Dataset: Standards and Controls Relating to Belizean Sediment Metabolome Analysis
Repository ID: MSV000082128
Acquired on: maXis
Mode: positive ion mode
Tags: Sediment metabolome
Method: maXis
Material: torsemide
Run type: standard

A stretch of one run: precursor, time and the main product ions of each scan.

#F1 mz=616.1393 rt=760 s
mz = 613.1819 I = 999,
mz = 357.0668 I = 553,
mz = 614.1812 I = 478,
mz = 358.0657 I = 394,
mz = 616.1404 I = 385,
mz = 356.0656 I = 303,
mz = 239.0923 I = 178,
mz = 355.0685 I = 168,
mz = 300.0613 I = 157,
mz = 359.0659 I = 155

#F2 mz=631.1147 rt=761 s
mz = 631.1069 I = 999,
mz = 87.0449 I = 260,
mz = 175.1317 I = 210,
mz = 519.3255 I = 182,
mz = 311.3035 I = 164,
mz = 115.0778 I = 136,
mz = 465.9620 I = 121,
mz = 520.3600 I = 121,
mz = 571.9251 I = 121,
mz = 551.3167 I = 118

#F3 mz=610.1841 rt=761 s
mz = 610.1844 I = 999,
mz = 355.0695 I = 967,
mz = 299.0610 I = 356,
mz = 285.0092 I = 329,
mz = 356.0703 I = 290,
mz = 239.0945 I = 264,
mz = 149.0436 I = 174,
mz = 266.9980 I = 154,
mz = 357.0666 I = 134,
mz = 281.0516 I = 130

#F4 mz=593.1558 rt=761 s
mz = 355.0675 I = 999,
mz = 356.0721 I = 309,
mz = 357.0695 I = 240,
mz = 239.0952 I = 185,
mz = 285.0075 I = 180,
mz = 167.0537 I = 156,
mz = 415.0333 I = 89,
mz = 373.0794 I = 85,
mz = 310.3062 I = 82,
mz = 371.1037 I = 78

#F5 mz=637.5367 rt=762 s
mz = 637.5397 I = 999,
mz = 635.4006 I = 308,
mz = 519.3182 I = 73,
mz = 117.0894 I = 55,
mz = 520.3237 I = 54,
mz = 575.3878 I = 32,
mz = 166.1196 I = 28,
mz = 99.0795 I = 26,
mz = 87.0412 I = 24,
mz = 175.1312 I = 24

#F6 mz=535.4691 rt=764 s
mz = 535.4662 I = 999,
mz = 282.2814 I = 260,
mz = 251.0458 I = 104,
mz = 533.8207 I = 79,
mz = 191.9073 I = 77,
mz = 533.3603 I = 77,
mz = 125.0175 I = 70,
mz = 532.5452 I = 66,
mz = 169.0981 I = 63,
mz = 219.0051 I = 63

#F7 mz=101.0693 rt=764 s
mz = 101.0682 I = 999,
mz = 100.0835 I = 167,
mz = 100.5073 I = 88

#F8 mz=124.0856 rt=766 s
mz = 124.0858 I = 999,
mz = 84.0548 I = 15,
mz = 121.0412 I = 14,
mz = 83.0560 I = 12

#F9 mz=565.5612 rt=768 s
mz = 565.5639 I = 999,
mz = 310.3103 I = 566,
mz = 282.2798 I = 463,
mz = 299.3045 I = 175,
mz = 328.3419 I = 118,
mz = 283.2809 I = 93,
mz = 311.3160 I = 86,
mz = 309.3196 I = 79,
mz = 327.3319 I = 72,
mz = 563.6094 I = 70

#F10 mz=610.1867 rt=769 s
mz = 610.1843 I = 999,
mz = 355.0669 I = 817,
mz = 239.0941 I = 463,
mz = 299.0603 I = 245,
mz = 356.0659 I = 226,
mz = 285.0117 I = 199,
mz = 240.0940 I = 193,
mz = 374.0746 I = 166,
mz = 354.3371 I = 163,
mz = 357.0721 I = 128

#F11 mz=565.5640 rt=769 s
mz = 565.5681 I = 999,
mz = 310.3109 I = 846,
mz = 282.2779 I = 561,
mz = 562.4905 I = 253,
mz = 283.2806 I = 232,
mz = 299.3028 I = 165,
mz = 327.3249 I = 129,
mz = 312.2602 I = 103,
mz = 311.3160 I = 100,
mz = 208.9386 I = 85

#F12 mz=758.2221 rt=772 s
mz = 758.2239 I = 999,
mz = 299.0623 I = 411,
mz = 503.1092 I = 273,
mz = 359.0250 I = 252,
mz = 429.0882 I = 177,
mz = 149.0443 I = 162,
mz = 415.0428 I = 154,
mz = 281.0478 I = 146,
mz = 504.1039 I = 146,
mz = 754.5085 I = 135

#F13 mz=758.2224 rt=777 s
mz = 758.2215 I = 999,
mz = 299.0608 I = 611,
mz = 503.1074 I = 413,
mz = 359.0267 I = 264,
mz = 239.0943 I = 222,
mz = 429.0881 I = 215,
mz = 225.0405 I = 192,
mz = 281.0512 I = 191,
mz = 355.0686 I = 190,
mz = 149.0443 I = 184

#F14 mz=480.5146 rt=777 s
mz = 480.5127 I = 999,
mz = 478.4400 I = 324,
mz = 380.3373 I = 48,
mz = 256.2645 I = 45,
mz = 310.2520 I = 43,
mz = 228.2292 I = 34,
mz = 252.1713 I = 32,
mz = 381.3401 I = 28,
mz = 309.2582 I = 20,
mz = 206.8983 I = 18

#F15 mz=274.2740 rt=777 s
mz = 274.2738 I = 999,
mz = 256.8008 I = 102,
mz = 217.0018 I = 93,
mz = 256.1827 I = 78,
mz = 256.2055 I = 75,
mz = 213.2421 I = 69,
mz = 138.0948 I = 66,
mz = 90.9739 I = 63,
mz = 131.9993 I = 63,
mz = 215.9948 I = 60

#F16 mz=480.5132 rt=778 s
mz = 480.5136 I = 999,
mz = 478.4422 I = 259,
mz = 256.2626 I = 62,
mz = 310.2543 I = 42,
mz = 257.2690 I = 41,
mz = 228.2351 I = 31,
mz = 380.3335 I = 28,
mz = 140.0730 I = 24,
mz = 252.1759 I = 20,
mz = 240.1732 I = 20

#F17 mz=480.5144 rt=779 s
mz = 480.5130 I = 999,
mz = 478.4396 I = 209,
mz = 256.2618 I = 63,
mz = 380.3249 I = 21,
mz = 228.2338 I = 20,
mz = 188.1427 I = 19,
mz = 380.3522 I = 17,
mz = 309.2379 I = 16,
mz = 284.2984 I = 14,
mz = 297.2474 I = 14

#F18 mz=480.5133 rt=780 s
mz = 480.5142 I = 999,
mz = 478.4389 I = 242,
mz = 256.2619 I = 37,
mz = 310.2517 I = 20,
mz = 380.3267 I = 17,
mz = 228.2328 I = 13,
mz = 170.0950 I = 12,
mz = 311.2537 I = 12,
mz = 381.3299 I = 11,
mz = 478.4972 I = 9

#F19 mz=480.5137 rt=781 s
mz = 480.5139 I = 999,
mz = 478.4403 I = 208,
mz = 256.2616 I = 28,
mz = 310.2514 I = 28,
mz = 80.9464 I = 14,
mz = 380.3363 I = 14,
mz = 228.2275 I = 11,
mz = 257.2593 I = 10,
mz = 284.2950 I = 10,
mz = 324.2687 I = 10

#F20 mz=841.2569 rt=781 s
mz = 101.0694 I = 999,
mz = 102.0730 I = 105,
mz = 117.0888 I = 102,
mz = 175.1306 I = 93,
mz = 137.1050 I = 89,
mz = 195.1478 I = 78,
mz = 349.2677 I = 65,
mz = 233.1737 I = 61,
mz = 157.1207 I = 56,
mz = 98.0689 I = 55

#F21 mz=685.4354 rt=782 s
mz = 685.4380 I = 999,
mz = 108.0830 I = 110,
mz = 190.9033 I = 87,
mz = 317.8817 I = 78,
mz = 450.6502 I = 59,
mz = 195.1559 I = 51,
mz = 195.8035 I = 51,
mz = 499.6667 I = 49,
mz = 184.8882 I = 48,
mz = 219.1458 I = 48

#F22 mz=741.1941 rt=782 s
mz = 299.0604 I = 999,
mz = 503.1064 I = 776,
mz = 429.0878 I = 501,
mz = 504.1080 I = 279,
mz = 355.0704 I = 247,
mz = 300.0616 I = 245,
mz = 281.0500 I = 229,
mz = 359.0270 I = 225,
mz = 505.1076 I = 211,
mz = 415.0356 I = 197

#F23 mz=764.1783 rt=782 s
mz = 761.2203 I = 999,
mz = 762.2170 I = 607,
mz = 301.0607 I = 523,
mz = 760.2236 I = 490,
mz = 299.0597 I = 461,
mz = 764.1767 I = 396,
mz = 149.0431 I = 338,
mz = 505.1053 I = 328,
mz = 300.0592 I = 321,
mz = 431.0882 I = 275

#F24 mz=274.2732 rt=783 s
mz = 274.2755 I = 999,
mz = 80.9451 I = 112,
mz = 216.0036 I = 80,
mz = 215.0875 I = 77,
mz = 165.0538 I = 73,
mz = 257.2798 I = 70,
mz = 240.8408 I = 41

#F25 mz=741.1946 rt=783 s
mz = 299.0616 I = 999,
mz = 503.1078 I = 831,
mz = 429.0883 I = 507,
mz = 300.0622 I = 313,
mz = 355.0693 I = 295,
mz = 504.1068 I = 290,
mz = 281.0500 I = 234,
mz = 505.1057 I = 214,
mz = 239.0940 I = 201,
mz = 359.0282 I = 183

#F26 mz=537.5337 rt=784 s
mz = 282.2791 I = 999,
mz = 537.5353 I = 969,
mz = 283.2819 I = 245,
mz = 281.2944 I = 243,
mz = 299.2996 I = 108,
mz = 300.3055 I = 103,
mz = 254.2513 I = 50,
mz = 184.8869 I = 24,
mz = 535.3438 I = 22,
mz = 333.1147 I = 20

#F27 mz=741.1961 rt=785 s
mz = 299.0615 I = 999,
mz = 503.1066 I = 621,
mz = 429.0885 I = 458,
mz = 355.0692 I = 301,
mz = 504.1083 I = 237,
mz = 300.0614 I = 224,
mz = 149.0436 I = 221,
mz = 359.0271 I = 216,
mz = 430.0876 I = 186,
mz = 239.0947 I = 177

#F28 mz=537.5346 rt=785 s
mz = 282.2787 I = 999,
mz = 537.5360 I = 698,
mz = 283.2870 I = 212,
mz = 281.2965 I = 124,
mz = 299.3035 I = 124,
mz = 300.2971 I = 26

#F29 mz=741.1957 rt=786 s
mz = 299.0607 I = 999,
mz = 503.1068 I = 699,
mz = 429.0889 I = 478,
mz = 359.0293 I = 350,
mz = 504.1072 I = 316,
mz = 355.0691 I = 281,
mz = 239.0940 I = 247,
mz = 281.0489 I = 220,
mz = 149.0448 I = 184,
mz = 300.0596 I = 180

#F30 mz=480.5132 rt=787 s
mz = 480.5132 I = 999,
mz = 478.4390 I = 230,
mz = 310.2507 I = 24,
mz = 240.1738 I = 23,
mz = 256.2572 I = 21,
mz = 380.3254 I = 21,
mz = 228.2314 I = 19,
mz = 284.2923 I = 17,
mz = 409.3626 I = 17,
mz = 188.1460 I = 17

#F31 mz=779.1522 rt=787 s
mz = 779.1531 I = 999,
mz = 195.1449 I = 231,
mz = 353.9852 I = 163,
mz = 211.0529 I = 129,
mz = 171.1050 I = 117,
mz = 159.0860 I = 110,
mz = 103.0732 I = 106,
mz = 300.8004 I = 102,
mz = 559.5217 I = 98,
mz = 265.1596 I = 91

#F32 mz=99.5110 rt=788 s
mz = 88.0031 I = 999,
mz = 97.0082 I = 656,
mz = 83.9944 I = 244,
mz = 79.9995 I = 221,
mz = 91.9635 I = 206,
mz = 98.0012 I = 168

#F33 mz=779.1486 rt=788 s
mz = 779.1493 I = 999,
mz = 196.8669 I = 133,
mz = 402.9194 I = 130,
mz = 315.9413 I = 84,
mz = 427.7670 I = 84,
mz = 570.5201 I = 84,
mz = 393.2065 I = 81,
mz = 678.7567 I = 81,
mz = 227.1236 I = 78,
mz = 412.7328 I = 78

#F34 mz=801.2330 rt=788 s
mz = 299.0592 I = 999,
mz = 503.1073 I = 621,
mz = 359.0293 I = 511,
mz = 504.1111 I = 452,
mz = 355.0715 I = 397,
mz = 429.0851 I = 389,
mz = 505.1043 I = 322,
mz = 281.0486 I = 256,
mz = 430.0844 I = 244,
mz = 361.0231 I = 212

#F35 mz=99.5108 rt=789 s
mz = 88.0031 I = 999,
mz = 97.0082 I = 448,
mz = 88.9979 I = 356,
mz = 78.9980 I = 184,
mz = 89.9858 I = 178,
mz = 90.9466 I = 178,
mz = 96.9796 I = 173,
mz = 82.0646 I = 97,
mz = 88.1068 I = 70

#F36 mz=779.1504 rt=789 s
mz = 779.1470 I = 999,
mz = 561.5802 I = 108,
mz = 254.1591 I = 100,
mz = 697.4587 I = 100,
mz = 191.1259 I = 94,
mz = 538.6678 I = 88,
mz = 740.5450 I = 85,
mz = 776.0314 I = 71,
mz = 342.7628 I = 68,
mz = 735.5341 I = 68

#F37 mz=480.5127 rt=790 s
mz = 480.5099 I = 999,
mz = 478.4380 I = 218,
mz = 256.2625 I = 78,
mz = 284.2930 I = 38,
mz = 188.1418 I = 29,
mz = 257.2612 I = 24,
mz = 311.2351 I = 21,
mz = 374.8394 I = 21,
mz = 80.9450 I = 20,
mz = 310.2402 I = 20

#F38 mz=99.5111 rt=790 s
mz = 97.0077 I = 999,
mz = 88.0020 I = 661,
mz = 78.9973 I = 288,
mz = 98.0059 I = 256,
mz = 89.0036 I = 216,
mz = 74.9355 I = 72,
mz = 97.0379 I = 52,
mz = 97.1169 I = 46

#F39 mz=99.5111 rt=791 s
mz = 97.0089 I = 999,
mz = 88.0023 I = 602,
mz = 98.0043 I = 400,
mz = 89.0011 I = 198,
mz = 74.9356 I = 138,
mz = 78.9967 I = 138,
mz = 83.9961 I = 131,
mz = 96.0088 I = 128,
mz = 89.9975 I = 99,
mz = 91.0099 I = 99

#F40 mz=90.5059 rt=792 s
mz = 88.0025 I = 999,
mz = 87.0033 I = 213,
mz = 78.9976 I = 108,
mz = 89.0012 I = 87,
mz = 83.9949 I = 71,
mz = 87.1084 I = 49,
mz = 80.9945 I = 38,
mz = 88.0258 I = 30,
mz = 84.9939 I = 22

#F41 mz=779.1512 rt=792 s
mz = 779.1473 I = 999,
mz = 503.9845 I = 142,
mz = 301.9107 I = 137,
mz = 80.9486 I = 108,
mz = 125.0327 I = 108,
mz = 386.9870 I = 108,
mz = 488.3634 I = 104,
mz = 370.8224 I = 100,
mz = 653.3962 I = 100,
mz = 153.9890 I = 96

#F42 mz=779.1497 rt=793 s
mz = 779.1500 I = 999,
mz = 240.0040 I = 139,
mz = 526.0682 I = 130,
mz = 649.9589 I = 117,
mz = 694.9845 I = 107,
mz = 709.3825 I = 95,
mz = 125.0271 I = 92,
mz = 712.8650 I = 92,
mz = 176.9457 I = 82,
mz = 253.9902 I = 79

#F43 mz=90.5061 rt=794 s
mz = 88.0035 I = 999,
mz = 87.0022 I = 238,
mz = 89.0013 I = 199,
mz = 78.9995 I = 148,
mz = 83.9962 I = 32,
mz = 74.9375 I = 25

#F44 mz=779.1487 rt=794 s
mz = 779.1562 I = 999,
mz = 675.4463 I = 122,
mz = 303.8619 I = 108,
mz = 560.6771 I = 100,
mz = 221.8501 I = 97,
mz = 679.7323 I = 95,
mz = 289.6870 I = 92,
mz = 529.6171 I = 81,
mz = 176.0245 I = 79,
mz = 359.7676 I = 79

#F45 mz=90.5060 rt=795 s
mz = 88.0033 I = 999,
mz = 87.0027 I = 682,
mz = 78.9971 I = 235,
mz = 88.9998 I = 183,
mz = 77.9977 I = 96,
mz = 84.9915 I = 45,
mz = 83.9961 I = 42,
mz = 79.9957 I = 37,
mz = 88.1152 I = 34

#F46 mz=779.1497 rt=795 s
mz = 779.1476 I = 999,
mz = 352.8263 I = 151,
mz = 693.9924 I = 129,
mz = 689.6772 I = 125,
mz = 558.5681 I = 118,
mz = 588.6013 I = 118,
mz = 498.8661 I = 107,
mz = 484.2441 I = 103,
mz = 139.9893 I = 95,
mz = 684.7991 I = 92

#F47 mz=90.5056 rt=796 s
mz = 88.0026 I = 999,
mz = 87.0030 I = 765,
mz = 78.9974 I = 197,
mz = 89.0019 I = 149,
mz = 77.9981 I = 145,
mz = 86.9240 I = 34,
mz = 79.0152 I = 28,
mz = 87.0977 I = 23

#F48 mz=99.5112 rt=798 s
mz = 97.0088 I = 999,
mz = 87.0032 I = 513,
mz = 96.0080 I = 427,
mz = 88.0032 I = 325,
mz = 78.9973 I = 166,
mz = 98.0067 I = 161,
mz = 77.9972 I = 100,
mz = 89.0049 I = 96,
mz = 79.9947 I = 82,
mz = 79.0158 I = 49

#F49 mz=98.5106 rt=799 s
mz = 97.0076 I = 999,
mz = 88.0022 I = 984,
mz = 96.0074 I = 984,
mz = 87.0015 I = 964,
mz = 89.0008 I = 247,
mz = 78.9959 I = 163,
mz = 90.0075 I = 139,
mz = 95.0076 I = 134,
mz = 86.0055 I = 124,
mz = 96.8883 I = 69

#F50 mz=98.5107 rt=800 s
mz = 87.0028 I = 999,
mz = 96.0084 I = 675,
mz = 77.9978 I = 173,
mz = 97.0086 I = 159,
mz = 88.0036 I = 102,
mz = 95.0090 I = 79,
mz = 89.0092 I = 73,
mz = 86.0047 I = 66,
mz = 78.9978 I = 36,
mz = 91.0220 I = 32

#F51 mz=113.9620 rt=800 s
mz = 113.9622 I = 999,
mz = 90.9460 I = 230,
mz = 100.9398 I = 116,
mz = 99.0054 I = 33,
mz = 74.9368 I = 26,
mz = 108.9563 I = 25,
mz = 91.9444 I = 24,
mz = 99.0233 I = 15,
mz = 89.9621 I = 10,
mz = 92.9455 I = 10

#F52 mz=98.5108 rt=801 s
mz = 87.0031 I = 999,
mz = 96.0079 I = 554,
mz = 77.9979 I = 163,
mz = 88.0027 I = 130,
mz = 90.9482 I = 73,
mz = 86.0079 I = 62,
mz = 97.0069 I = 58,
mz = 90.0081 I = 54,
mz = 89.0062 I = 44,
mz = 95.0138 I = 31

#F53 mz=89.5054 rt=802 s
mz = 87.0026 I = 999,
mz = 77.9971 I = 123,
mz = 86.0057 I = 112,
mz = 88.0032 I = 22

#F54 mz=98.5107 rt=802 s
mz = 87.0023 I = 999,
mz = 96.0084 I = 691,
mz = 97.0092 I = 127,
mz = 77.9967 I = 126,
mz = 88.0021 I = 58,
mz = 90.9462 I = 46,
mz = 86.0116 I = 43,
mz = 82.9908 I = 35,
mz = 91.9991 I = 34,
mz = 79.0125 I = 29

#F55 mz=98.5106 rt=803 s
mz = 87.0024 I = 999,
mz = 96.0079 I = 569,
mz = 77.9981 I = 137,
mz = 97.0084 I = 118,
mz = 86.0041 I = 71,
mz = 88.0019 I = 60,
mz = 90.9442 I = 52,
mz = 88.0230 I = 42,
mz = 76.9957 I = 35,
mz = 78.9978 I = 29

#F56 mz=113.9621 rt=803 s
mz = 113.9619 I = 999,
mz = 90.9459 I = 237,
mz = 100.9408 I = 65,
mz = 108.9564 I = 31,
mz = 91.9464 I = 11,
mz = 89.9597 I = 10,
mz = 106.0152 I = 8,
mz = 89.9267 I = 7,
mz = 100.0008 I = 7,
mz = 99.0035 I = 6

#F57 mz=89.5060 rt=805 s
mz = 87.0027 I = 999,
mz = 77.9979 I = 99,
mz = 86.0038 I = 34

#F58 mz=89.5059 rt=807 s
mz = 87.0028 I = 999,
mz = 77.9976 I = 144,
mz = 86.0050 I = 31,
mz = 82.9954 I = 21

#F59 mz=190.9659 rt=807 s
mz = 149.9389 I = 999,
mz = 167.9514 I = 801,
mz = 185.9600 I = 248,
mz = 151.9328 I = 195,
mz = 131.9617 I = 111,
mz = 187.9981 I = 103,
mz = 122.9608 I = 99,
mz = 121.9643 I = 95,
mz = 123.9688 I = 92,
mz = 107.9289 I = 84

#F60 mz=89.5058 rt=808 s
mz = 87.0025 I = 999,
mz = 77.9997 I = 167,
mz = 86.0055 I = 74,
mz = 88.0042 I = 33,
mz = 82.9950 I = 30
